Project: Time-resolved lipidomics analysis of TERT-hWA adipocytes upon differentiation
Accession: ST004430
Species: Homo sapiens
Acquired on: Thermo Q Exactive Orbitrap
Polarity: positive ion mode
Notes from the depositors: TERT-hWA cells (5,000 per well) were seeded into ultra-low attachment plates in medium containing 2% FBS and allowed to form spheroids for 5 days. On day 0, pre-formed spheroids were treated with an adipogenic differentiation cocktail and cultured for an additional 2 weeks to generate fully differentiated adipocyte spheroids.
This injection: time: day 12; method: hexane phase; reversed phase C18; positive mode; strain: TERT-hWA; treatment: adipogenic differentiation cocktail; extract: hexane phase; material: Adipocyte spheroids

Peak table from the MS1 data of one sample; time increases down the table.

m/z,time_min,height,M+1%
955.8093,24.41,6.8e4,-
519.3609,24.41,4.0e4,-
258.1705,24.46,5.0e4,-
752.7918,24.50,5.5e4,-
719.8552,24.50,5.4e4,-
385.2357,24.50,4.7e4,-
974.9126,24.50,4.4e4,-
355.2893,24.50,4.3e4,-
297.2792,24.54,4.4e4,-
307.1895,24.54,4.2e4,-
1014.9445,24.59,1.2e5,80
389.3465,24.59,6.4e4,-
507.8602,24.59,4.6e4,-
567.5744,24.59,4.6e4,-
305.1725,24.59,4.5e4,-
310.9133,24.59,4.3e4,-
896.8000,24.63,5.3e4,-
1019.8989,24.63,4.8e4,-
274.1714,24.68,7.1e4,-
777.8134,24.68,5.2e4,-
272.2225,24.72,5.1e4,-
306.9437,24.72,4.9e4,-
762.8214,24.72,4.5e4,-
922.8813,24.72,4.4e4,-
431.9179,24.77,8.3e4,-
268.1993,24.77,5.6e4,-
948.8969,24.77,5.3e4,-
304.1759,24.77,5.0e4,-
908.8657,24.81,1.4e5,69
536.8037,24.81,6.3e4,-
606.7881,24.81,5.2e4,-
500.2441,24.81,4.5e4,-
315.1498,24.81,4.2e4,-
993.8838,24.86,1.2e5,81
651.8676,24.86,8.5e4,-
271.0332,24.86,7.7e4,-
680.8680,24.86,5.6e4,-
913.8247,24.86,5.2e4,-
394.3018,24.86,4.7e4,-
385.2924,24.86,4.3e4,-
338.3422,24.90,4.1e4,-
358.2509,24.94,4.3e4,-
571.4340,24.94,3.9e4,-
391.2585,24.94,3.9e4,-
988.9283,24.99,3.1e5,72
389.2546,25.03,5.4e4,-
260.1496,25.03,4.8e4,-
308.2076,25.03,4.2e4,-
488.9565,25.08,5.9e4,-
335.2562,25.08,4.7e4,-
281.2112,25.08,4.7e4,-
708.5129,25.08,4.5e4,-
256.0796,25.12,4.5e4,-
368.4256,25.12,4.5e4,-
507.8599,25.12,4.2e4,-
263.9356,25.16,6.2e4,-
325.2211,25.16,4.1e4,-
332.3316,25.21,5.3e4,-
309.1679,25.21,4.8e4,-
962.9126,25.26,4.1e5,68
967.8683,25.26,1.7e5,77
499.9056,25.26,5.7e4,-
362.7596,25.34,4.6e4,-
701.2562,25.34,4.1e4,-
497.8315,25.39,5.8e4,-
631.8102,25.39,5.5e4,-
810.7535,25.39,5.0e4,-
288.2538,25.39,4.0e4,-
513.3717,25.44,9.7e4,-
334.1864,25.44,5.3e4,-
413.3238,25.44,4.2e4,-
385.2925,25.48,5.5e4,-
327.1786,25.48,4.8e4,-
766.5827,25.48,4.7e4,-
355.2820,25.53,6.1e4,-
429.3197,25.53,5.4e4,-
672.7788,25.53,4.5e4,-
936.8964,25.57,1.1e5,82
263.9356,25.57,6.8e4,-
563.8224,25.57,6.2e4,-
356.3891,25.57,5.3e4,-
507.8599,25.57,4.4e4,-
680.8669,25.62,4.8e4,-
719.8551,25.62,4.6e4,-
311.1846,25.62,4.5e4,-
674.7757,25.62,4.0e4,-
293.8689,25.62,3.5e4,-
321.2057,25.66,6.0e4,-
297.1689,25.66,5.3e4,-
434.7809,25.71,6.9e4,-
464.2930,25.71,5.7e4,-
567.5744,25.75,4.9e4,-
602.8509,25.79,7.3e4,-
289.1778,25.79,5.6e4,-
1016.9605,25.79,5.5e4,-
493.4452,25.79,4.3e4,-
583.3785,25.84,5.3e4,-
377.2692,25.84,4.6e4,-
291.1570,25.84,4.5e4,-
349.2370,25.88,4.9e4,-
585.3762,25.88,4.7e4,-
415.3168,25.93,4.8e4,-
529.4622,25.93,3.9e4,-
284.2224,25.97,4.9e4,-
419.3522,25.97,4.7e4,-
409.9184,26.02,4.3e4,-
990.9435,26.06,8.1e4,74
470.8127,26.06,7.7e4,-
429.8440,26.06,5.3e4,-
323.1471,26.06,5.3e4,-
455.3141,26.06,4.9e4,-
606.7883,26.06,4.6e4,-
736.5441,26.11,5.4e4,-
368.2648,26.11,4.9e4,-
406.7861,26.15,5.6e4,-
362.7595,26.15,5.1e4,-
368.4255,26.15,4.7e4,-
796.7399,26.15,4.3e4,-
612.8797,26.20,6.7e4,-
267.2687,26.20,4.6e4,-
335.2562,26.24,5.7e4,-
371.8851,26.24,5.3e4,-
429.3195,26.24,4.9e4,-
372.0665,26.24,4.7e4,-
257.2115,26.24,4.4e4,-
432.2816,26.33,4.3e4,-
964.9281,26.37,4.9e4,-
369.1892,26.37,4.5e4,-
442.3034,26.42,6.5e4,-
335.1750,26.42,5.8e4,-
304.3003,26.42,4.8e4,-
281.2112,26.46,4.7e4,-
263.1642,26.46,3.9e4,-
328.2484,26.46,3.8e4,-
300.2171,26.55,5.2e4,-
270.1125,26.55,3.8e4,-
264.9288,26.59,5.7e4,-
341.9300,26.59,5.5e4,-
305.1724,26.59,5.5e4,-
498.4007,26.59,4.8e4,-
409.9187,26.59,4.2e4,-
309.1677,26.64,5.3e4,-
325.2926,26.64,4.9e4,-
394.3014,26.64,4.2e4,-
434.7809,26.68,7.1e4,-
332.3315,26.68,4.5e4,-
307.1897,26.73,4.4e4,-
796.7398,26.77,5.3e4,-
332.8402,26.81,6.6e4,-
334.8373,26.81,6.5e4,-
339.2892,26.81,4.2e4,-
488.3956,26.86,6.1e4,-
384.3474,26.86,5.9e4,-
319.2846,26.86,5.9e4,-
399.3474,26.86,4.9e4,-
460.3065,26.90,7.5e4,-
364.2337,26.90,4.7e4,-
295.1899,26.90,4.2e4,-
647.4600,26.95,3.8e5,47
447.3476,26.95,3.1e5,-
476.4190,26.95,7.9e4,-
772.2747,26.95,7.7e4,-
297.2792,26.95,5.4e4,-
544.4580,26.95,4.6e4,-
310.2005,26.95,4.4e4,-
764.5752,26.99,3.2e5,-
698.2560,26.99,2.3e5,-
492.4420,26.99,2.1e5,38
546.3436,26.99,1.7e5,-
256.8509,26.99,1.5e5,-
462.1474,26.99,7.1e4,-
551.5150,26.99,6.5e4,-
336.9025,26.99,5.7e4,-
877.8058,26.99,5.3e4,-
527.8670,26.99,5.2e4,-
278.2694,26.99,5.2e4,-
624.2371,27.04,2.3e5,-
272.1860,27.04,1.7e5,-
758.2226,27.04,1.6e5,-
445.9711,27.04,1.3e5,-
315.2534,27.04,1.3e5,-
754.3386,27.04,8.7e4,-
326.2690,27.04,8.1e4,-
277.1418,27.04,8.0e4,-
321.2407,27.04,7.9e4,-
594.6026,27.04,7.9e4,-
332.0059,27.04,7.5e4,-
378.2490,27.08,2.8e5,21
356.2795,27.08,1.3e5,-
255.1958,27.08,1.1e5,-
646.4603,27.08,8.8e4,-
405.8493,27.08,7.2e4,-
406.7859,27.08,7.0e4,-
336.2021,27.08,6.6e4,-
330.3007,27.08,6.4e4,-
583.3786,27.08,5.9e4,-
356.3891,27.08,4.3e4,-
385.2742,27.13,2.9e5,-
393.2892,27.13,2.2e5,-
372.3197,27.13,1.6e5,-
370.1290,27.13,1.3e5,-
700.2556,27.13,1.1e5,48
288.1808,27.13,7.0e4,-
343.1732,27.13,4.5e4,-
283.2634,27.17,4.0e5,-
267.1958,27.17,3.2e5,-
548.3759,27.17,9.0e4,-
253.2164,27.17,8.6e4,-
336.5681,27.22,1.0e5,-
613.1835,27.22,9.8e4,-
326.3421,27.22,6.1e4,-
338.3420,27.22,5.8e4,-
550.5113,27.26,3.9e5,-
273.1850,27.26,2.5e5,-
459.3029,27.26,2.3e5,-
269.2478,27.26,1.7e5,-
626.2374,27.26,9.4e4,-
263.9355,27.26,9.1e4,-
823.7592,27.26,6.3e4,-
846.7557,27.26,5.4e4,-
328.2486,27.26,4.5e4,-
267.2686,27.26,4.2e4,-
259.2054,27.26,3.9e4,-
264.2537,27.30,1.9e5,-
433.3319,27.30,1.6e5,-
263.6847,27.30,1.5e5,-
265.2166,27.30,1.4e5,-
538.1648,27.30,1.4e5,-
269.1745,27.30,9.6e4,-
516.4270,27.30,9.6e4,-
400.2336,27.30,8.5e4,-
504.3484,27.30,7.6e4,-
666.6881,27.30,7.3e4,-
285.2984,27.30,6.7e4,-
352.2340,27.30,5.8e4,-
381.3412,27.30,5.5e4,-
539.5426,27.30,4.7e4,-
331.2027,27.35,3.0e5,-
255.1594,27.35,2.0e5,-
279.2321,27.35,1.4e5,-
256.2638,27.35,1.3e5,-
388.8594,27.35,7.9e4,-
334.4791,27.35,7.7e4,-
266.8500,27.35,6.6e4,-
419.3523,27.35,6.1e4,-
325.2925,27.35,5.7e4,-
415.3168,27.35,5.5e4,-
902.8175,27.35,5.3e4,-
668.4534,27.35,4.9e4,-
555.1775,27.35,4.8e4,-
385.2353,27.35,4.6e4,-
363.2527,27.39,1.4e5,-
257.1907,27.39,1.2e5,-
531.4783,27.39,1.1e5,-
448.3511,27.39,9.8e4,-
385.7758,27.39,7.9e4,-
386.9191,27.39,7.4e4,-
567.5744,27.39,5.6e4,-
339.2892,27.39,5.4e4,-
332.3315,27.39,5.0e4,-
279.1943,27.39,4.9e4,-
462.1474,27.39,4.9e4,-
538.1452,27.39,4.8e4,-
851.7896,27.39,4.6e4,-
262.9129,27.44,2.2e5,-
519.3606,27.44,6.1e4,-
277.1783,27.44,5.4e4,-
773.2757,27.44,5.3e4,-
391.2584,27.44,5.3e4,-
257.1847,27.44,5.2e4,-
291.1947,27.44,4.8e4,-
252.1810,27.48,6.2e4,-
832.2413,27.48,5.4e4,-
258.1704,27.48,5.2e4,-
444.8779,27.48,4.9e4,-
391.3111,27.48,4.7e4,-
281.8430,27.52,7.7e4,-
378.2129,27.52,6.1e4,-
311.2204,27.52,5.8e4,-
361.8564,27.52,5.5e4,-
458.8443,27.52,4.8e4,-
254.8240,27.52,4.4e4,-
445.6368,27.57,1.6e5,-
422.2904,27.57,6.2e4,-
256.8210,27.57,5.9e4,-
407.8464,27.57,4.6e4,-
810.7541,27.57,4.5e4,-
319.2248,27.61,1.5e5,-
750.5594,27.61,1.2e5,-
479.3936,27.61,1.0e5,-
625.2378,27.66,1.4e5,-
320.8716,27.66,1.3e5,-
322.8686,27.66,9.0e4,-
504.8501,27.66,5.6e4,-
356.3890,27.66,5.1e4,-
341.0941,27.66,4.3e4,-
251.0471,27.70,3.3e5,-
475.4155,27.70,2.3e5,-
365.9193,27.70,1.2e5,-
359.8593,27.70,8.9e4,-
500.2439,27.70,8.2e4,-
271.2271,27.70,8.1e4,-
378.8306,27.70,6.5e4,-
380.8273,27.70,6.1e4,-
498.4006,27.70,5.5e4,-
414.1836,27.70,5.0e4,-
281.2112,27.70,5.0e4,-
304.3003,27.70,4.7e4,-
341.7984,27.70,4.3e4,-
686.2024,27.75,1.9e5,-
293.2098,27.75,7.5e4,-
278.1317,27.75,7.4e4,-
274.1647,27.75,6.7e4,-
667.9512,27.75,6.4e4,-
272.2588,27.75,6.3e4,-
297.1691,27.75,5.9e4,-
272.2224,27.75,5.6e4,-
309.1313,27.75,5.3e4,-
374.3269,27.75,5.0e4,-
347.8905,27.79,1.2e5,-
317.3055,27.79,6.8e4,-
585.4499,27.79,6.1e4,-
284.2224,27.79,5.8e4,-
341.3054,27.79,4.6e4,-
371.1629,27.83,8.1e4,-
334.1863,27.83,6.4e4,-
251.2005,27.88,1.5e5,-
411.1727,27.88,1.3e5,-
264.9101,27.88,8.4e4,-
336.9025,27.88,6.1e4,-
271.1899,27.88,5.4e4,-
297.2426,27.92,2.9e5,22
478.3900,27.92,2.8e5,-
289.2740,27.92,1.9e5,-
289.9318,27.92,1.7e5,-
283.1156,27.92,6.4e4,-
315.1499,27.92,6.3e4,-
529.4623,27.92,6.3e4,-
585.3763,27.92,5.6e4,-
402.3582,27.92,5.4e4,-
295.1157,27.92,5.3e4,-
526.4322,27.97,3.5e5,-
267.1723,27.97,3.1e5,-
493.4091,27.97,1.8e5,-
295.2269,27.97,1.1e5,-
283.8401,27.97,8.4e4,-
290.2846,27.97,6.8e4,-
751.5628,27.97,6.1e4,-
286.2017,27.97,6.0e4,-
766.5817,27.97,5.3e4,-
761.2215,27.97,5.1e4,-
649.4667,27.97,4.4e4,-
260.1941,28.01,8.7e4,-
276.2174,28.01,6.6e4,-
300.2170,28.01,6.2e4,-
548.8767,28.01,6.2e4,-
538.8003,28.01,4.8e4,-
328.0818,28.06,1.9e5,-
267.2320,28.06,6.1e4,-
377.2689,28.06,6.1e4,-
290.1602,28.06,5.9e4,-
399.3474,28.06,5.6e4,-
355.2821,28.06,5.1e4,-
293.8688,28.06,5.1e4,-
364.2338,28.10,5.4e4,-
330.2641,28.10,5.4e4,-
257.1845,28.10,5.1e4,-
341.2680,28.10,4.4e4,-
306.3006,28.14,1.8e5,-
363.1721,28.14,1.4e5,-
366.2529,28.14,7.8e4,-
368.2922,28.14,6.8e4,-
295.2122,28.14,6.7e4,-
362.2271,28.14,5.9e4,-
701.2559,28.14,5.2e4,-
539.5427,28.14,4.3e4,-
302.1965,28.19,1.8e5,-
265.1802,28.19,1.1e5,-
357.1471,28.19,8.7e4,-
304.1758,28.19,5.8e4,-
320.2070,28.19,5.0e4,-
567.5741,28.19,4.7e4,-
263.1643,28.19,4.6e4,-
556.4427,28.23,2.0e5,-
414.3135,28.23,1.8e5,-
428.1993,28.23,1.2e5,-
335.2214,28.23,1.1e5,-
312.3265,28.23,9.8e4,-
638.6570,28.23,7.6e4,-
444.4054,28.23,4.2e4,-
341.7985,28.23,4.2e4,-
294.1551,28.28,1.6e5,-
338.2692,28.28,1.3e5,-
261.2428,28.28,9.7e4,-
336.9022,28.28,5.6e4,-
464.2928,28.28,5.4e4,-
257.1751,28.28,5.3e4,-
304.3003,28.28,5.3e4,-
497.4251,28.32,8.4e4,-
529.4622,28.32,5.6e4,-
